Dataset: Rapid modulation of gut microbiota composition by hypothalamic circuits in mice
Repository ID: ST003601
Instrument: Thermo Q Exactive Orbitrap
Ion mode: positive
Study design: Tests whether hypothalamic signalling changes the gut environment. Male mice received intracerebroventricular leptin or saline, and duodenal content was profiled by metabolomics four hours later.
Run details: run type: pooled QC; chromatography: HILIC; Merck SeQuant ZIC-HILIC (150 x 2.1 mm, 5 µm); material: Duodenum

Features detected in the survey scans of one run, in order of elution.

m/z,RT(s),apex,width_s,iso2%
330.2785,437,3.2e4,42,-
114.1276,437,3.0e4,29,-
203.1389,440,5.0e5,26,-
441.3068,440,3.2e5,19,-
165.1022,440,1.3e5,52,-
269.1072,440,6.3e4,42,-
194.0923,440,6.1e4,36,-
390.3000,440,4.6e4,58,-
473.2772,440,4.2e4,26,-
149.0460,440,3.4e4,32,-
130.0650,440,3.1e4,23,-
60.0446,444,1.1e6,23,-
344.2063,444,1.0e6,13,-
138.0428,444,7.2e5,13,-
158.0963,444,2.4e5,13,-
291.0695,444,1.6e5,13,-
81.0472,444,1.5e5,55,-
170.0963,444,1.5e5,16,-
356.2062,444,1.0e5,16,-
212.1491,444,9.7e4,68,-
170.0923,444,8.2e4,45,-
168.1382,444,5.9e4,13,-
122.0600,444,5.0e4,52,-
161.0920,444,4.1e4,75,-
265.1544,447,1.1e6,10,-
378.2383,447,5.4e5,16,-
112.0505,447,4.8e5,26,-
220.1079,447,4.8e5,13,-
230.1384,447,1.6e5,26,-
210.1123,447,1.6e5,13,-
145.1334,447,1.5e5,71,-
475.2913,447,1.5e5,26,-
82.0527,447,8.4e4,78,-
213.1596,447,5.5e4,26,-
208.1192,447,5.1e4,75,-
87.6149,447,4.9e4,13,-
182.1541,447,3.3e4,32,-
204.0866,450,9.7e5,13,-
118.1225,450,4.8e5,23,-
104.1069,450,3.0e5,71,-
235.1111,450,2.7e5,10,-
132.0767,450,2.1e5,23,-
162.0581,450,1.6e5,68,-
174.1488,450,1.3e5,23,-
113.0345,450,1.0e5,81,-
410.2096,450,8.8e4,13,-
138.0548,450,8.5e4,16,-
112.0757,450,6.0e4,58,-
144.1746,450,4.6e4,65,-
251.1851,450,3.1e4,23,-
279.0795,453,5.6e5,13,-
72.0808,453,5.4e5,32,-
302.1958,453,3.4e5,13,-
138.0912,453,2.3e5,71,-
187.1076,453,1.5e5,33,-
126.0549,453,1.5e5,42,-
99.0917,453,1.1e5,13,-
357.3552,453,9.8e4,95,-
226.1184,453,9.1e4,94,-
136.1121,453,7.5e4,52,-
96.0443,453,6.9e4,49,-
372.3102,453,6.9e4,26,-
181.0971,453,5.8e4,58,-
169.1335,453,5.6e4,26,-
81.0643,453,5.5e4,104,-
459.2632,453,5.0e4,23,-
167.0815,453,4.8e4,16,-
140.0706,453,4.7e4,78,-
126.0913,453,4.1e4,65,-
226.1648,453,3.8e4,36,-
172.1079,453,3.6e4,114,-
526.2925,457,8.1e5,10,-
165.0770,457,8.1e5,569,-
352.3206,457,7.0e5,471,-
79.0291,457,5.7e5,33,-
83.0395,457,3.5e5,20,-
152.0705,457,2.8e5,16,-
81.0463,457,2.7e5,13,-
148.0967,457,2.4e5,26,-
171.1491,457,2.3e5,71,-
66.0340,457,2.3e5,149,-
128.0818,457,2.1e5,46,-
376.3206,457,2.1e5,195,-
131.0896,457,2.1e5,45,-
195.1227,457,2.0e5,75,-
81.0477,457,1.7e5,13,-
215.1388,457,1.3e5,23,-
532.2936,457,1.3e5,20,-
123.0854,457,1.1e5,68,-
108.0575,457,9.6e4,85,-
121.0648,457,9.5e4,58,-
256.1750,457,9.2e4,78,-
166.0722,457,8.4e4,23,-
586.3592,457,8.4e4,16,-
136.0756,457,8.3e4,32,-
152.0818,457,8.1e4,68,-
186.1236,457,7.9e4,23,-
157.0971,457,7.7e4,88,-
95.0635,457,7.2e4,23,-
168.0654,457,7.2e4,32,-
